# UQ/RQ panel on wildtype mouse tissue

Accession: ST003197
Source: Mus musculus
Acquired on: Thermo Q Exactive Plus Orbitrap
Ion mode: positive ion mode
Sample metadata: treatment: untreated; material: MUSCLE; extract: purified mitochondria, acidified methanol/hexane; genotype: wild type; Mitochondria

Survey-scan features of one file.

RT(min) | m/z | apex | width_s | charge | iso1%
0.41 | 833.253 | 1.0e5 | 2 | 1 | 41
0.42 | 684.257 | 1.6e6 | 5 | 1 | 26
0.42 | 671.202 | 8.1e5 | 2 | 1 | 28
0.42 | 689.211 | 4.8e5 | 2 | 1 | 28
0.42 | 666.246 | 2.3e6 | 5 | 1 | 29
0.42 | 703.231 | 6.9e5 | 4 | - | -
0.42 | 698.272 | 9.6e5 | 5 | - | -
0.42 | 603.146 | 1.0e5 | 2 | - | -
0.43 | 851.265 | 9.8e4 | 3 | 1 | 35
0.43 | 700.282 | 9.5e4 | 5 | - | -
0.43 | 901.210 | 8.5e4 | 1 | 1 | 37
0.43 | 871.255 | 1.3e5 | 2 | - | -
0.43 | 869.273 | 7.9e4 | 2 | 1 | 39
0.43 | 739.157 | 3.3e5 | 1 | 1 | 28
0.43 | 707.221 | 2.7e5 | 2 | - | -
0.43 | 853.241 | 1.3e5 | 2 | 1 | 38
0.43 | 729.208 | 1.3e5 | 2 | - | -
0.43 | 885.265 | 1.2e5 | 3 | - | -
0.43 | 709.200 | 4.0e5 | 3 | - | -
0.43 | 864.320 | 3.3e5 | 3 | - | -
0.43 | 704.221 | 2.7e5 | 4 | - | -
0.43 | 614.179 | 1.8e5 | 3 | 2 | 46
0.43 | 691.187 | 1.8e5 | 3 | - | -
0.43 | 865.308 | 1.5e5 | 3 | - | -
0.43 | 622.169 | 1.5e5 | 2 | 2 | 57
0.43 | 753.172 | 1.4e5 | 2 | 1 | 35
0.43 | 613.664 | 1.1e5 | 2 | - | -
0.43 | 708.215 | 8.7e4 | 1 | - | -
0.43 | 604.155 | 7.7e4 | 3 | - | -
0.44 | 605.178 | 1.7e5 | 2 | 2 | 55
0.44 | 704.711 | 9.0e4 | 3 | 1 | 22
0.44 | 705.204 | 1.5e5 | 4 | - | -
0.44 | 846.309 | 4.6e5 | 4 | 1 | 36
0.44 | 723.213 | 3.0e5 | 4 | - | -
0.44 | 711.212 | 2.3e5 | 4 | - | -
0.44 | 712.201 | 2.0e5 | 3 | 2 | 52
0.44 | 621.188 | 2.0e5 | 3 | 2 | 49
0.44 | 612.183 | 1.9e5 | 4 | - | -
0.44 | 629.178 | 1.9e5 | 4 | 2 | 51
0.44 | 784.226 | 1.1e5 | 3 | 2 | 58
0.44 | 883.282 | 1.1e5 | 2 | 1 | 37
0.44 | 783.238 | 1.1e5 | 3 | 2 | 55
0.44 | 873.260 | 8.6e4 | 3 | 1 | 80
0.44 | 791.243 | 8.5e4 | 3 | 2 | 65
0.44 | 867.257 | 7.9e4 | 2 | 1 | 41
0.44 | 702.270 | 1.1e6 | 3 | - | -
0.44 | 721.242 | 2.4e5 | 4 | - | -
0.44 | 613.166 | 1.7e5 | 3 | - | -
0.44 | 711.719 | 9.6e4 | 4 | - | -
0.44 | 776.239 | 8.4e4 | 3 | 2 | 63
0.44 | 800.236 | 8.2e4 | 3 | - | -
0.44 | 708.201 | 7.8e4 | 1 | - | -
0.45 | 878.336 | 3.8e5 | 4 | - | -
0.45 | 792.249 | 1.0e5 | 3 | 2 | 57
0.45 | 696.233 | 8.1e4 | 4 | - | -
0.45 | 860.325 | 3.4e5 | 4 | 1 | 40
0.45 | 699.275 | 3.0e5 | 5 | - | -
0.45 | 719.204 | 2.0e5 | 4 | 2 | 53
0.45 | 710.202 | 1.9e5 | 3 | - | -
0.45 | 620.172 | 1.4e5 | 3 | 2 | 57
0.45 | 693.205 | 9.7e4 | 4 | 2 | 49
0.45 | 767.205 | 8.3e4 | 1 | - | -
0.45 | 703.697 | 7.9e4 | 3 | - | -
0.45 | 628.195 | 1.3e5 | 4 | 2 | 51
0.45 | 636.183 | 1.1e5 | 3 | 2 | 49
0.45 | 635.200 | 9.6e4 | 4 | 2 | 44
0.45 | 725.221 | 8.6e4 | 3 | - | -
0.46 | 892.359 | 1.3e5 | 4 | - | -
0.46 | 743.228 | 9.1e4 | 3 | - | -
0.46 | 682.236 | 7.7e4 | 4 | - | -
0.47 | 716.283 | 1.2e6 | 4 | 1 | 28
0.47 | 815.701 | 1.3e5 | 3 | 1 | 53
0.47 | 730.299 | 6.3e5 | 3 | 1 | 31
0.47 | 806.570 | 5.7e5 | 4 | 1 | 51
0.47 | 760.585 | 3.6e5 | 4 | 1 | 44
0.47 | 734.570 | 2.2e5 | 4 | 1 | 41
0.47 | 834.601 | 1.5e5 | 3 | 1 | 51
0.47 | 762.600 | 1.4e5 | 4 | 1 | 44
0.47 | 902.754 | 8.4e4 | 3 | 1 | 47
0.48 | 681.233 | 2.4e5 | 4 | - | -
0.48 | 644.242 | 2.2e5 | 4 | 1 | 29
0.48 | 928.772 | 2.0e5 | 3 | 1 | 57
0.48 | 788.616 | 1.8e5 | 4 | 1 | 48
0.48 | 676.269 | 1.4e5 | 3 | 1 | 22
0.48 | 900.742 | 1.4e5 | 3 | 1 | 60
0.48 | 782.572 | 1.3e5 | 4 | 1 | 47
0.48 | 690.298 | 1.3e5 | 2 | - | -
0.48 | 758.572 | 8.8e4 | 4 | - | -
0.48 | 872.720 | 7.7e4 | 2 | 1 | 55
0.48 | 649.216 | 9.4e5 | 3 | 1 | 29
0.48 | 658.257 | 2.5e5 | 3 | 1 | 31
0.48 | 792.556 | 2.4e5 | 3 | 1 | 56
0.48 | 954.791 | 1.1e5 | 4 | 1 | 53
0.48 | 786.602 | 1.1e5 | 4 | - | -
0.48 | 811.269 | 1.0e5 | 4 | - | -
0.48 | 630.223 | 8.8e4 | 2 | - | -
0.48 | 828.299 | 3.7e5 | 5 | 1 | 44
0.48 | 990.351 | 1.6e5 | 4 | - | -
0.48 | 652.413 | 8.5e4 | 2 | 1 | 32
0.48 | 608.386 | 1.4e5 | 1 | 1 | 32
0.48 | 704.237 | 1.1e5 | 1 | - | -
0.48 | 767.188 | 1.1e5 | 1 | 1 | 35
0.48 | 701.191 | 8.7e4 | 4 | - | -
0.48 | 662.204 | 8.3e4 | 1 | - | -
0.49 | 726.212 | 1.5e5 | 3 | 2 | 51
0.49 | 627.180 | 1.2e5 | 1 | - | -
0.49 | 724.217 | 1.1e5 | 4 | - | -
0.49 | 787.195 | 1.0e5 | 3 | - | -
0.49 | 741.165 | 8.3e4 | 1 | 1 | 29
0.49 | 735.255 | 7.2e5 | 3 | 1 | 30
0.49 | 695.229 | 2.0e5 | 3 | - | -
0.49 | 600.233 | 1.5e5 | 1 | - | -
0.49 | 664.213 | 8.5e4 | 3 | - | -
0.49 | 681.222 | 1.8e5 | 1 | - | -
0.49 | 601.162 | 1.1e5 | 1 | - | -
0.49 | 855.230 | 1.9e6 | 1 | 1 | 41
0.49 | 795.239 | 1.6e5 | 1 | 1 | 39
0.49 | 713.269 | 1.0e5 | 2 | - | -
0.50 | 617.220 | 1.1e7 | 1 | 1 | 26
0.50 | 677.204 | 1.7e6 | 1 | 1 | 27
0.50 | 779.274 | 1.4e6 | 1 | 1 | 33
0.50 | 839.257 | 6.9e5 | 1 | 1 | 37
0.50 | 696.165 | 6.8e5 | 0 | - | -
0.50 | 636.223 | 6.4e5 | 0 | 2 | 51
0.50 | 633.186 | 4.0e5 | 1 | 1 | 37
0.50 | 725.263 | 3.8e5 | 1 | - | -
0.50 | 747.247 | 3.6e5 | 1 | - | -
0.50 | 765.258 | 3.3e5 | 1 | - | -
0.50 | 606.187 | 1.9e5 | 1 | - | -
0.50 | 614.715 | 1.9e5 | 0 | - | -
0.50 | 941.332 | 1.8e5 | 1 | - | -
0.50 | 985.348 | 1.4e5 | 1 | 1 | 50
0.50 | 685.135 | 1.2e5 | 1 | - | -
0.50 | 613.220 | 1.1e5 | 1 | - | -
0.50 | 727.269 | 8.7e4 | 1 | - | -
0.50 | 909.306 | 7.9e4 | 1 | - | -
0.50 | 693.176 | 5.9e6 | 1 | 1 | 31
0.50 | 661.238 | 4.8e6 | 1 | 1 | 27
0.50 | 603.205 | 1.7e6 | 1 | 1 | 24
0.50 | 823.291 | 1.4e6 | 1 | 1 | 33
0.50 | 674.244 | 5.7e5 | 0 | 2 | 56
0.50 | 658.233 | 5.4e5 | 1 | 2 | 51
0.50 | 963.363 | 5.0e5 | 1 | - | -
0.50 | 777.282 | 4.7e5 | 0 | 2 | 61
0.50 | 691.178 | 4.0e5 | 1 | - | -
0.50 | 757.281 | 3.3e5 | 1 | - | -
0.50 | 720.298 | 3.0e5 | 2 | - | -
0.50 | 664.228 | 2.2e5 | 1 | - | -
0.50 | 905.325 | 1.2e5 | 1 | - | -
0.50 | 943.346 | 9.3e4 | 1 | - | -
0.50 | 801.309 | 5.3e6 | 1 | 1 | 36
0.50 | 899.337 | 3.3e6 | 1 | 1 | 41
0.50 | 753.252 | 1.5e6 | 3 | 1 | 32
0.50 | 815.303 | 1.2e6 | 1 | 2 | 65
0.50 | 696.755 | 5.5e5 | 0 | 2 | 59
0.50 | 931.268 | 4.4e5 | 1 | 1 | 42
0.50 | 896.332 | 3.7e5 | 1 | 2 | 83
0.50 | 688.272 | 2.1e5 | 1 | 2 | 70
0.50 | 767.227 | 1.8e5 | 1 | - | -
0.50 | 891.345 | 1.4e5 | 1 | 2 | 78
0.50 | 737.557 | 1.4e5 | 2 | - | -
0.50 | 935.847 | 1.3e5 | 1 | - | -
0.50 | 882.348 | 1.2e5 | 1 | - | -
0.50 | 897.828 | 1.2e5 | 1 | - | -
0.50 | 667.733 | 1.2e5 | 1 | - | -
0.50 | 682.230 | 1.2e5 | 2 | - | -
0.50 | 629.718 | 1.1e5 | 1 | - | -
0.50 | 860.318 | 1.0e5 | 1 | - | -
0.50 | 844.280 | 9.7e4 | 2 | - | -
0.50 | 981.869 | 9.5e4 | 2 | 2 | 122
0.50 | 666.727 | 8.7e4 | 0 | - | -
0.50 | 737.284 | 1.9e7 | 2 | 1 | 31
0.50 | 615.228 | 1.9e6 | 2 | 2 | 55
0.50 | 696.267 | 8.2e5 | 1 | - | -
0.50 | 934.849 | 2.4e5 | 1 | 2 | 105
0.50 | 683.226 | 2.3e5 | 1 | - | -
0.50 | 926.367 | 2.2e5 | 1 | 2 | 88
0.50 | 810.314 | 2.0e5 | 1 | 2 | 75
0.50 | 981.373 | 1.9e5 | 2 | 1 | 61
0.50 | 639.034 | 1.8e5 | 1 | - | -
0.50 | 807.321 | 1.7e5 | 1 | - | -
0.50 | 936.365 | 1.6e5 | 1 | 2 | 64
0.50 | 807.813 | 1.5e5 | 1 | 2 | 101
0.50 | 729.290 | 1.4e5 | 1 | 2 | 52
0.50 | 737.010 | 1.4e5 | 2 | 2 | 73
0.50 | 904.342 | 9.4e4 | 1 | - | -
0.50 | 665.223 | 8.9e4 | 2 | - | -
0.50 | 785.263 | 8.8e4 | 1 | - | -
0.50 | 737.066 | 8.7e4 | 2 | - | -
0.50 | 768.215 | 8.5e4 | 1 | - | -
0.50 | 786.271 | 7.8e4 | 0 | - | -
0.50 | 639.257 | 2.9e7 | 1 | 1 | 28
0.50 | 736.278 | 3.3e5 | 2 | 2 | 48
0.50 | 979.380 | 3.1e5 | 2 | - | -
0.50 | 958.388 | 3.1e5 | 1 | 1 | 63
0.50 | 974.386 | 2.3e5 | 1 | 2 | 73
0.50 | 929.367 | 2.0e5 | 1 | 1 | 64
0.50 | 819.316 | 2.0e5 | 2 | - | -
0.50 | 704.245 | 2.0e5 | 1 | 2 | 61
0.50 | 639.479 | 1.9e5 | 1 | - | -
0.50 | 958.884 | 1.7e5 | 1 | 2 | 117
0.50 | 758.308 | 1.6e5 | 1 | - | -
0.50 | 920.341 | 1.2e5 | 2 | 1 | 91
0.50 | 959.874 | 9.8e4 | 1 | - | -
0.50 | 839.828 | 9.5e4 | 1 | - | -
0.50 | 942.349 | 7.8e4 | 1 | - | -
0.51 | 877.355 | 7.7e6 | 1 | 1 | 40
0.51 | 996.403 | 6.3e5 | 1 | 2 | 84
0.51 | 967.387 | 4.2e5 | 1 | 2 | 65
0.51 | 877.845 | 3.3e5 | 1 | 1 | 56
0.51 | 848.341 | 2.2e5 | 1 | 2 | 80
0.51 | 855.831 | 1.5e5 | 1 | - | -
0.51 | 888.355 | 1.3e5 | 1 | 2 | 60
0.51 | 823.787 | 7.7e4 | 1 | 1 | 61
0.51 | 796.329 | 4.9e5 | 1 | 2 | 66
0.51 | 622.216 | 7.7e4 | 2 | - | -
0.51 | 915.380 | 1.7e6 | 1 | 2 | 79
0.51 | 893.371 | 2.1e5 | 1 | 2 | 114
0.51 | 715.303 | 5.1e7 | 1 | 1 | 32
0.51 | 953.401 | 2.3e7 | 1 | 1 | 52
0.51 | 953.902 | 5.0e6 | 1 | 1 | 54
0.51 | 834.352 | 3.9e6 | 1 | 2 | 71
0.51 | 623.213 | 8.1e5 | 2 | 1 | 38
0.51 | 886.360 | 5.7e5 | 1 | 2 | 77
0.51 | 742.266 | 4.4e5 | 2 | - | -
0.51 | 715.564 | 3.7e5 | 1 | 1 | 27
0.51 | 715.512 | 3.5e5 | 1 | - | -
0.51 | 715.040 | 3.4e5 | 1 | 1 | 28
0.51 | 980.368 | 2.3e5 | 2 | - | -
0.51 | 715.801 | 2.3e5 | 1 | 1 | 44
0.51 | 727.789 | 2.1e5 | 2 | - | -
0.51 | 767.819 | 1.5e5 | 1 | - | -
0.51 | 715.643 | 1.1e5 | 1 | - | -
0.51 | 862.811 | 8.1e4 | 2 | - | -
0.51 | 845.346 | 4.7e5 | 2 | 2 | 73
0.51 | 608.739 | 1.5e5 | 2 | - | -
0.51 | 954.734 | 1.3e5 | 1 | - | -
0.51 | 618.732 | 1.0e5 | 2 | 1 | 46
0.51 | 714.967 | 9.7e4 | 1 | - | -
0.51 | 636.328 | 8.4e4 | 2 | - | -
0.52 | 715.097 | 2.1e5 | 1 | - | -
0.52 | 964.389 | 6.5e5 | 2 | 2 | 89
0.52 | 623.715 | 4.1e5 | 2 | 2 | 75
0.52 | 607.243 | 3.9e5 | 2 | 2 | 64
0.52 | 727.285 | 3.7e5 | 2 | 1 | 37
0.52 | 972.375 | 3.1e5 | 2 | 2 | 86
0.52 | 742.765 | 2.5e5 | 1 | 1 | 44
0.52 | 861.314 | 1.6e5 | 1 | 2 | 72
0.52 | 980.856 | 1.0e5 | 1 | - | -
0.52 | 966.881 | 1.0e5 | 2 | - | -
0.52 | 847.832 | 9.2e4 | 1 | - | -
0.52 | 853.327 | 6.4e5 | 2 | 2 | 74
0.52 | 726.286 | 3.3e5 | 2 | 2 | 64
0.52 | 846.842 | 2.8e5 | 2 | - | -
0.52 | 919.322 | 1.4e5 | 2 | - | -
0.52 | 815.819 | 1.1e5 | 1 | - | -
0.52 | 734.276 | 2.2e6 | 2 | 2 | 63
0.52 | 843.283 | 2.2e5 | 2 | - | -
0.52 | 997.373 | 8.4e4 | 1 | - | -
0.53 | 975.383 | 6.7e6 | 2 | 1 | 42
0.53 | 769.221 | 2.6e6 | 2 | 1 | 33
0.53 | 773.217 | 3.8e5 | 2 | - | -
0.53 | 991.354 | 2.4e5 | 2 | 1 | 40
0.53 | 856.336 | 2.3e5 | 2 | - | -
0.53 | 737.785 | 2.2e5 | 2 | 1 | 38
0.53 | 857.321 | 1.8e5 | 2 | - | -
0.53 | 767.216 | 1.6e5 | 2 | - | -
0.53 | 856.843 | 1.2e5 | 2 | - | -
0.53 | 841.302 | 2.0e5 | 1 | 1 | 33
0.53 | 612.267 | 1.3e5 | 2 | 1 | 19
0.53 | 757.270 | 9.8e4 | 1 | - | -
0.53 | 747.259 | 9.7e4 | 2 | - | -
0.53 | 775.218 | 8.8e4 | 1 | - | -
0.53 | 617.220 | 2.1e6 | 1 | - | -
0.53 | 603.205 | 6.9e5 | 1 | 1 | 24
0.53 | 619.228 | 2.4e5 | 1 | 1 | 26
0.53 | 759.270 | 1.8e5 | 3 | - | -
0.53 | 605.194 | 1.2e5 | 1 | - | -
0.53 | 666.248 | 1.2e5 | 1 | - | -
0.53 | 765.254 | 1.0e5 | 1 | - | -
0.53 | 677.206 | 8.8e4 | 2 | - | -
0.53 | 791.204 | 8.3e4 | 1 | - | -
0.53 | 998.430 | 1.0e6 | 1 | 1 | 35
0.53 | 671.112 | 8.0e4 | 1 | 1 | 23
0.54 | 684.286 | 9.1e6 | 1 | 1 | 29
0.54 | 760.332 | 3.0e6 | 1 | 1 | 32
0.54 | 922.384 | 9.2e5 | 1 | 1 | 40
0.54 | 836.380 | 2.2e5 | 1 | - | -
0.54 | 608.240 | 6.1e6 | 1 | 1 | 26
0.54 | 846.338 | 1.6e6 | 1 | 1 | 35
0.54 | 770.295 | 9.9e5 | 1 | 1 | 33
0.54 | 788.305 | 2.1e5 | 1 | 1 | 31
0.54 | 802.320 | 2.1e5 | 1 | - | -
0.54 | 932.352 | 1.7e5 | 1 | - | -
0.54 | 864.351 | 9.1e4 | 1 | 1 | 34
0.54 | 850.224 | 8.9e4 | 1 | - | -
0.54 | 655.147 | 7.8e4 | 2 | 1 | 25
0.54 | 706.269 | 1.1e6 | 1 | 1 | 30
0.54 | 626.252 | 3.5e5 | 1 | 1 | 25
0.54 | 612.130 | 3.5e5 | 1 | - | -
0.54 | 782.317 | 2.0e5 | 1 | 1 | 35
0.54 | 868.326 | 2.0e5 | 1 | - | -
0.54 | 614.127 | 1.7e5 | 1 | 1 | 34
0.54 | 774.181 | 1.4e5 | 1 | - | -
0.54 | 891.368 | 1.4e5 | 1 | - | -
0.54 | 944.369 | 1.4e5 | 1 | 1 | 70
0.54 | 841.333 | 1.2e5 | 1 | 1 | 45
0.54 | 722.234 | 1.2e5 | 1 | 1 | 38
0.54 | 758.207 | 1.0e5 | 1 | - | -
0.54 | 784.300 | 1.0e5 | 1 | 1 | 44
0.54 | 630.223 | 8.0e5 | 1 | 1 | 29
0.54 | 728.250 | 3.4e5 | 1 | - | -
0.54 | 641.184 | 1.8e5 | 1 | - | -
0.54 | 605.206 | 1.8e5 | 1 | 1 | 28
0.54 | 792.281 | 1.1e5 | 1 | 1 | 41
0.54 | 621.180 | 9.7e4 | 1 | - | -
0.55 | 647.201 | 1.2e5 | 1 | - | -
0.55 | 648.231 | 9.7e4 | 1 | - | -
0.55 | 688.179 | 9.1e4 | 1 | - | -
0.55 | 634.111 | 7.9e4 | 1 | 1 | 21
0.55 | 618.134 | 7.6e4 | 1 | - | -
0.55 | 625.189 | 1.3e5 | 2 | - | -
0.55 | 624.155 | 8.1e4 | 1 | - | -
0.55 | 639.185 | 7.7e4 | 1 | - | -
0.69 | 809.422 | 1.5e5 | 2 | 1 | 38
0.70 | 647.368 | 3.6e5 | 2 | 1 | 40
0.70 | 685.313 | 1.1e5 | 2 | 1 | 38
0.70 | 671.324 | 8.5e4 | 2 | 1 | 36
0.71 | 628.216 | 1.0e5 | 2 | 1 | 29
0.88 | 623.321 | 1.8e5 | 2 | 1 | 39
0.88 | 796.553 | 7.7e4 | 2 | 1 | 47
0.89 | 768.539 | 9.1e5 | 1 | 1 | 50
0.89 | 751.513 | 2.6e5 | 1 | - | -
0.89 | 773.494 | 2.2e5 | 2 | 1 | 48
0.89 | 752.516 | 2.1e5 | 2 | 1 | 33
0.92 | 708.493 | 1.5e5 | 2 | 1 | 41
0.94 | 664.462 | 2.0e5 | 3 | 1 | 40
0.96 | 620.438 | 1.8e5 | 2 | 1 | 36
1.06 | 600.469 | 8.9e4 | 4 | 1 | 47
1.21 | 614.485 | 1.7e5 | 3 | 1 | 36
1.26 | 711.506 | 8.9e4 | 3 | 2 | 79
1.28 | 689.493 | 1.1e5 | 3 | 2 | 67
1.31 | 667.480 | 9.8e4 | 3 | 2 | 70
1.35 | 793.558 | 2.2e5 | 73 | - | -
1.35 | 645.466 | 9.4e4 | 3 | 2 | 67
1.37 | 623.453 | 8.3e4 | 3 | 2 | 69
1.42 | 792.555 | 4.2e5 | 75 | - | -
1.42 | 672.527 | 8.7e4 | 3 | 1 | 38
1.48 | 628.500 | 1.1e5 | 3 | - | -
1.68 | 686.542 | 7.8e4 | 4 | 1 | 41
1.76 | 642.516 | 1.1e5 | 3 | - | -
1.84 | 681.494 | 8.2e4 | 4 | - | -
2.63 | 619.501 | 7.9e4 | 3 | - | -
3.91 | 760.586 | 2.9e5 | 8 | 1 | 44
3.91 | 806.571 | 2.3e5 | 5 | 1 | 50
3.91 | 782.570 | 1.5e5 | 4 | 1 | 43
3.91 | 834.603 | 1.5e5 | 5 | 1 | 51
3.91 | 788.624 | 1.3e5 | 7 | 1 | 46
3.91 | 808.584 | 1.2e5 | 5 | 1 | 44
3.91 | 762.615 | 9.7e4 | 4 | - | -
3.91 | 758.573 | 8.9e4 | 10 | 1 | 50
3.92 | 734.571 | 1.6e5 | 8 | 1 | 43
3.92 | 928.775 | 1.5e5 | 12 | 1 | 59
3.92 | 900.746 | 9.4e4 | 12 | 1 | 59
3.92 | 810.599 | 8.5e4 | 5 | 1 | 50
3.92 | 786.612 | 8.0e4 | 9 | 1 | 47
3.97 | 751.574 | 9.7e4 | 6 | 2 | 85
3.99 | 766.547 | 8.3e4 | 23 | - | -
4.00 | 762.497 | 2.2e5 | 7 | 1 | 49
4.02 | 794.574 | 8.9e4 | 16 | 1 | 50
4.02 | 730.575 | 8.4e4 | 19 | 1 | 50
4.05 | 780.593 | 1.4e5 | 4 | 2 | 76
4.07 | 634.452 | 1.0e5 | 26 | - | -
4.07 | 675.677 | 8.1e4 | 2 | - | -
4.09 | 628.197 | 9.7e5 | 2 | 1 | 57
4.09 | 788.512 | 2.7e5 | 6 | 1 | 54
4.09 | 809.614 | 1.4e5 | 4 | 2 | 86
4.09 | 838.524 | 9.2e4 | 5 | 1 | 59
4.10 | 812.510 | 2.6e5 | 9 | 1 | 56
4.10 | 678.482 | 1.1e5 | 18 | 1 | 43
4.10 | 840.538 | 9.7e4 | 9 | 1 | 50
4.10 | 817.461 | 8.6e4 | 9 | 1 | 52
4.12 | 648.389 | 2.0e5 | 3 | - | -
4.12 | 644.500 | 8.3e4 | 31 | 1 | 43
4.13 | 839.137 | 9.6e4 | 4 | - | -
4.13 | 716.551 | 7.6e4 | 19 | 1 | 61
4.14 | 722.510 | 1.0e5 | 17 | 1 | 45
4.15 | 728.608 | 1.3e5 | 3 | - | -
4.15 | 672.526 | 1.1e5 | 14 | 1 | 45
4.16 | 871.543 | 1.3e5 | 2 | - | -
4.16 | 867.661 | 9.1e4 | 2 | 2 | 90
4.16 | 688.522 | 8.4e4 | 28 | - | -
4.17 | 934.571 | 1.1e5 | 6 | 1 | 60
4.19 | 620.437 | 1.5e5 | 18 | 1 | 40
4.20 | 628.501 | 1.3e5 | 16 | 1 | 49
4.22 | 708.496 | 1.6e5 | 23 | - | -
4.23 | 764.561 | 1.2e5 | 13 | 2 | 68
4.23 | 735.549 | 1.1e5 | 12 | 2 | 72
4.23 | 648.482 | 1.0e5 | 12 | 2 | 63
4.23 | 619.458 | 8.2e4 | 11 | 2 | 57
